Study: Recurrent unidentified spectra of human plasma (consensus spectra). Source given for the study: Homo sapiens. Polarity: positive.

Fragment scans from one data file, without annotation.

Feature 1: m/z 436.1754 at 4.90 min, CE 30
86.0948 / 21
88.0377 / 71
110.0697 / 51
147.0750 / 22
185.0545 / 100
203.0651 / 64
231.0602 / 49
249.0973 / 29
267.1079 / 31
284.1346 / 67

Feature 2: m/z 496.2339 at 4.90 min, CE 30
72.0787 / 21
110.0693 / 96
201.1218 / 100
229.1169 / 34
317.6554 / 41
369.1871 / 25
423.6957 / 61
424.1973 / 21
437.6932 / 22
496.2330 / 50

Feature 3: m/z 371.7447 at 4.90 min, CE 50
126.0914 / 4
153.1024 / 19
154.0863 / 100
155.0895 / 7
171.1128 / 19
172.0968 / 9
184.1206 / 11
196.1445 / 22
197.1286 / 13
214.1551 / 5

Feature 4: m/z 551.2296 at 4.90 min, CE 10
133.0607 / 2
545.5549 / 1
551.2289 / 100

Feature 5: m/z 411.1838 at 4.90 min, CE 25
80.9477 / 1
104.1069 / 1
184.0734 / 1
267.0025 / 1
291.0022 / 5
309.0121 / 1
382.2559 / 1
411.1833 / 100

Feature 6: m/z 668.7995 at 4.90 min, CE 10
668.7988 / 79
669.0492 / 100

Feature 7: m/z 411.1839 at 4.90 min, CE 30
80.9477 / 1
158.9960 / 1
184.0729 / 1
203.0226 / 1
205.0017 / 1
248.9914 / 1
267.0023 / 1
291.0022 / 2
309.0126 / 1
411.1834 / 100

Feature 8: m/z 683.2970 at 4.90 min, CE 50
294.1427 / 33
295.1014 / 36
339.1277 / 85
367.1229 / 41
385.1335 / 21
398.1284 / 54
424.1438 / 22
425.1270 / 36
442.1543 / 100
509.2330 / 26

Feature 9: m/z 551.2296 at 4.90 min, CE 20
74.0603 / 22
87.0556 / 12
133.0609 / 100
189.0871 / 18
217.0820 / 42
280.1292 / 29
478.2295 / 18
545.5564 / 17
545.8891 / 13
551.2295 / 66

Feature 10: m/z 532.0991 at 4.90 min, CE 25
275.0072 / 19
324.0393 / 17
347.0289 / 37
348.0364 / 18
365.0393 / 20
389.0395 / 100
430.0658 / 46
431.0735 / 25
461.0845 / 22
532.0985 / 48

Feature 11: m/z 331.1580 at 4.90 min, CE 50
72.0796 / 13
84.0433 / 9
86.0953 / 21
88.0382 / 11
110.0703 / 100
141.1014 / 6
176.0811 / 9
218.9042 / 5
221.1028 / 9
249.0979 / 6

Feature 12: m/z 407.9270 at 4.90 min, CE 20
154.0863 / 6
172.0968 / 23
215.1390 / 24
263.1601 / 8
306.2029 / 7
315.1969 / 11
336.7180 / 18
337.2196 / 6
390.1451 / 4
407.9270 / 100

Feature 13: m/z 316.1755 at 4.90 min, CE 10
232.9279 / 1
257.1015 / 1
274.9158 / 1
274.9508 / 1
275.8881 / 1
287.8853 / 1
292.9271 / 5
293.8981 / 3
310.9373 / 2
316.1754 / 100

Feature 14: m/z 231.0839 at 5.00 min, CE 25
56.9648 / 1
72.0808 / 1
84.9597 / 1
86.0965 / 1
114.9715 / 1
154.0862 / 1
173.0784 / 3
185.0961 / 4
208.9549 / 1
231.0838 / 100

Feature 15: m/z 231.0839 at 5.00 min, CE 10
140.9871 / 1
185.0961 / 1
231.0838 / 100

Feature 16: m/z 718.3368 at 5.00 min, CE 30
86.0964 / 21
130.0498 / 18
147.0764 / 100
172.0717 / 21
231.0975 / 14
255.1088 / 32
260.1605 / 22
273.1193 / 20
288.1189 / 21
384.1516 / 12

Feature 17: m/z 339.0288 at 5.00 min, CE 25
64.9771 / 35
158.9637 / 100
251.9938 / 5
254.0095 / 8
255.0399 / 10
270.0043 / 7
273.0505 / 9
288.0149 / 6
297.9993 / 37
321.0242 / 6

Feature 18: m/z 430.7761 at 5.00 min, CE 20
154.0862 / 2
172.0969 / 5
215.1391 / 14
306.2025 / 4
332.9200 / 6
336.7182 / 3
342.2022 / 4
350.9304 / 3
421.7712 / 3
430.7763 / 100

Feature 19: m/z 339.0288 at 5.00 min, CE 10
64.9770 / 2
158.9636 / 100
297.0492 / 2
297.0641 / 2
297.9993 / 33
299.0028 / 2
311.0309 / 2
315.8855 / 2
329.0414 / 3
339.0283 / 12

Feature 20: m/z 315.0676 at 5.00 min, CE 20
62.9817 / 1
134.9665 / 1
135.0028 / 100
136.0061 / 2
136.0480 / 3
181.0719 / 1
261.0574 / 3
292.0334 / 1

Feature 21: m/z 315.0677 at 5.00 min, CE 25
62.9816 / 2
85.0282 / 2
135.0027 / 100
136.0060 / 2
136.0479 / 3
137.0595 / 1
181.0718 / 1
255.0401 / 2
261.0573 / 3
273.0506 / 2

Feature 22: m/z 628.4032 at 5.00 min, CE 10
628.4028 / 100

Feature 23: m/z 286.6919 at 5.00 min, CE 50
82.0652 / 12
99.0679 / 13
110.0601 / 8
110.0965 / 7
126.0914 / 8
153.1023 / 22
154.0863 / 100
171.1127 / 13
196.1445 / 28
197.1285 / 16

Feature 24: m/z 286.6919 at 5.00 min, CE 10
154.0862 / 1
171.1127 / 1
172.0969 / 5
184.1206 / 2
193.1356 / 2
244.9414 / 1
256.1657 / 7
269.1734 / 2
278.1782 / 8
286.6921 / 100

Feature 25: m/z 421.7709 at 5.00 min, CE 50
110.0964 / 5
118.0862 / 5
153.1022 / 17
154.0862 / 100
155.0895 / 7
171.1128 / 10
172.0968 / 15
196.1445 / 12
197.1285 / 18
215.1391 / 5

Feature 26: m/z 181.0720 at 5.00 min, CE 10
181.0720 / 100

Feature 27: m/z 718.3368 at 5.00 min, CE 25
147.0764 / 100
255.1088 / 24
260.1604 / 34
273.1193 / 22
288.1191 / 15
317.1820 / 25
384.1512 / 26
441.1729 / 14
554.2564 / 26
555.2399 / 24

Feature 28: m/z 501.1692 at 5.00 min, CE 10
448.2382 / 1
501.1690 / 100

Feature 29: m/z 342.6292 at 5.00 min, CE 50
84.0446 / 100
86.0967 / 50
102.0552 / 32
185.0234 / 12
199.0390 / 13
203.0339 / 19
217.0497 / 12
268.0606 / 13
296.0554 / 18
314.0658 / 13

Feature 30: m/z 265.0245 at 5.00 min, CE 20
84.9597 / 43
102.9703 / 10
120.9809 / 5
144.9808 / 6
158.9965 / 13
162.9913 / 9
177.0071 / 10
237.0293 / 8
255.0400 / 100
265.0242 / 15

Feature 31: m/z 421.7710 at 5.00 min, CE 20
154.0863 / 3
172.0968 / 9
215.1391 / 10
263.1601 / 2
306.2021 / 2
327.7134 / 1
336.2263 / 2
342.2018 / 2
412.7662 / 3
421.7710 / 100

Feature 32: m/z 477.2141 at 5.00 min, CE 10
120.0804 / 4
166.0858 / 15
223.1072 / 9
385.6692 / 1
459.2035 / 4
459.6971 / 4
468.2085 / 31
468.7100 / 15
469.2116 / 3
477.2139 / 100

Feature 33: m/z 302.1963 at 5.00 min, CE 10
237.9082 / 2
243.1224 / 2
255.9191 / 1
256.8821 / 1
260.9241 / 1
278.8724 / 1
278.9009 / 1
279.8997 / 1
279.9188 / 1
302.1962 / 100

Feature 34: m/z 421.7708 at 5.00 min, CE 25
154.0862 / 41
172.0968 / 42
197.1284 / 18
215.1390 / 80
269.1734 / 10
300.8346 / 9
306.2028 / 20
327.7124 / 12
412.7658 / 11
421.7708 / 100

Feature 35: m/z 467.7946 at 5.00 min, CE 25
154.0860 / 32
197.1283 / 16
215.1389 / 88
216.1424 / 8
288.1915 / 10
306.2024 / 29
342.2023 / 63
343.2055 / 9
433.2657 / 18
467.7949 / 100

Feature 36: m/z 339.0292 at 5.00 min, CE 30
64.9768 / 86
158.9636 / 100
251.9938 / 19
254.0094 / 30
255.0397 / 28
270.0043 / 16
273.0504 / 21
288.0149 / 10
297.9993 / 41
321.0239 / 13

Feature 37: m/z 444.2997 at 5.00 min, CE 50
58.0652 / 11
102.0914 / 40
153.1023 / 7
154.0862 / 100
155.0895 / 9
171.1128 / 12
172.0968 / 11
196.1445 / 11
197.1285 / 20
215.1390 / 10

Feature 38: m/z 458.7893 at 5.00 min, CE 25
154.0861 / 31
172.0967 / 29
197.1284 / 18
215.1389 / 90
216.1424 / 7
288.1916 / 10
306.2037 / 21
364.7316 / 8
449.7841 / 11
458.7893 / 100

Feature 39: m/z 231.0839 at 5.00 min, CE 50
55.0543 / 9
55.9345 / 35
56.9649 / 100
70.0652 / 12
84.9597 / 28
90.9477 / 9
91.0543 / 9
114.9715 / 12
130.0651 / 9
170.0725 / 10

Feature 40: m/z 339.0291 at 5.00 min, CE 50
55.9338 / 16
56.9641 / 15
64.9768 / 100
134.0960 / 10
183.0085 / 19
201.0191 / 19
238.9861 / 10
255.0399 / 31
256.9966 / 27
273.0505 / 22

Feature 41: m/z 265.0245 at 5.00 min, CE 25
84.9595 / 47
98.9751 / 5
102.9700 / 12
120.9806 / 4
144.9806 / 8
158.9963 / 13
162.9913 / 9
177.0069 / 9
237.0293 / 10
255.0400 / 100

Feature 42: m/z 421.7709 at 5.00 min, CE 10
420.7863 / 1
420.9358 / 3
421.1504 / 1
421.2707 / 4
421.7710 / 100
421.9381 / 1

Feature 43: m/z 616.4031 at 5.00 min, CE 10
518.7524 / 1
616.4029 / 100

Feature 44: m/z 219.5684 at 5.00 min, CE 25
72.0808 / 5
84.0444 / 10
121.1012 / 3
161.0652 / 11
170.0706 / 37
171.0603 / 5
175.0627 / 17
179.0760 / 5
184.0681 / 100
193.0734 / 47

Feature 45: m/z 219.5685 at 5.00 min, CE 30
72.0808 / 14
84.0444 / 25
161.0653 / 32
170.0707 / 96
171.0601 / 6
174.1278 / 6
175.0628 / 21
179.0760 / 14
184.0681 / 100
193.0734 / 41

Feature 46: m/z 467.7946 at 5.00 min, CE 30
154.0858 / 82
172.0964 / 15
197.1281 / 37
215.1387 / 100
288.1915 / 26
306.2023 / 30
342.2021 / 64
379.2548 / 18
433.2656 / 21
467.7951 / 17

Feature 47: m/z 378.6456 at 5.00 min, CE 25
84.0447 / 27
86.0966 / 25
101.0711 / 38
147.0765 / 19
266.9586 / 12
292.1149 / 27
348.1189 / 18
356.1347 / 100
361.1266 / 13
370.1320 / 83

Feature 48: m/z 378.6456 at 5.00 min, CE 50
84.0446 / 75
86.0966 / 100
101.0711 / 8
102.0551 / 15
127.0503 / 12
130.0500 / 9
267.0401 / 8
294.0398 / 9
310.1074 / 9
368.0878 / 15

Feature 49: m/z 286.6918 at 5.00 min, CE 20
62.0602 / 2
154.0863 / 22
171.1129 / 9
172.0969 / 25
184.1207 / 100
193.1356 / 7
256.1657 / 6
269.1734 / 26
278.1770 / 6
286.6921 / 6

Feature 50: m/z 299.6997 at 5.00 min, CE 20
62.0601 / 10
154.0863 / 50
172.0969 / 65
205.1498 / 6
206.1433 / 56
260.1683 / 9
269.1734 / 92
290.6945 / 100
291.1966 / 24
299.6997 / 26

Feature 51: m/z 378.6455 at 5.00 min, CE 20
84.0446 / 7
101.0711 / 18
147.0765 / 13
266.9586 / 7
292.1148 / 8
315.1176 / 6
348.1188 / 10
356.1346 / 46
361.1265 / 11
370.1320 / 100

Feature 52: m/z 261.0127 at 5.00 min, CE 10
80.9480 / 100
181.0721 / 1
200.0453 / 1
209.0507 / 11
218.0560 / 11
227.0614 / 2
237.0295 / 2
255.0401 / 3
261.0133 / 2

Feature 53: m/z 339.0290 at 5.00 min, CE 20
64.9769 / 15
158.9637 / 100
255.0400 / 2
270.0045 / 3
288.0151 / 3
297.0645 / 2
297.9994 / 36
299.0028 / 2
311.0310 / 3
321.0243 / 3

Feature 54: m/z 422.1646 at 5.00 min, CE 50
138.0158 / 11
155.0426 / 60
190.0586 / 11
191.0425 / 20
209.0532 / 60
262.1161 / 81
289.1270 / 16
307.1379 / 14
308.1216 / 14
333.1531 / 100

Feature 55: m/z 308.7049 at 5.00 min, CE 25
154.0863 / 100
171.1128 / 15
172.0969 / 69
184.1207 / 77
197.1286 / 15
206.1434 / 14
214.1551 / 20
215.1389 / 30
257.1973 / 18
269.1735 / 13

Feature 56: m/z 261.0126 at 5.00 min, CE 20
80.9477 / 100
181.0719 / 13
209.0507 / 7
218.0560 / 3
237.0295 / 2
255.0400 / 8

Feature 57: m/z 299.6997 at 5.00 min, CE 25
62.0601 / 15
154.0863 / 100
172.0969 / 59
175.1154 / 18
206.1433 / 72
214.1551 / 14
260.1681 / 10
269.1734 / 55
290.6945 / 44
291.1970 / 10

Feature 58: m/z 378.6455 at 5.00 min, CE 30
84.0446 / 61
86.0966 / 100
101.0711 / 46
102.0551 / 16
130.0500 / 17
147.0765 / 18
292.1149 / 49
334.1218 / 18
356.1346 / 98
370.1321 / 37

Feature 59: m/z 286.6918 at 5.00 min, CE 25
153.1024 / 2
154.0863 / 25
171.1129 / 8
172.0969 / 12
184.1207 / 100
193.1259 / 2
196.1446 / 2
214.1551 / 2
231.1817 / 2
269.1734 / 7

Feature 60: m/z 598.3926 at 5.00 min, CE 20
214.1550 / 1
274.0922 / 1
598.3924 / 100
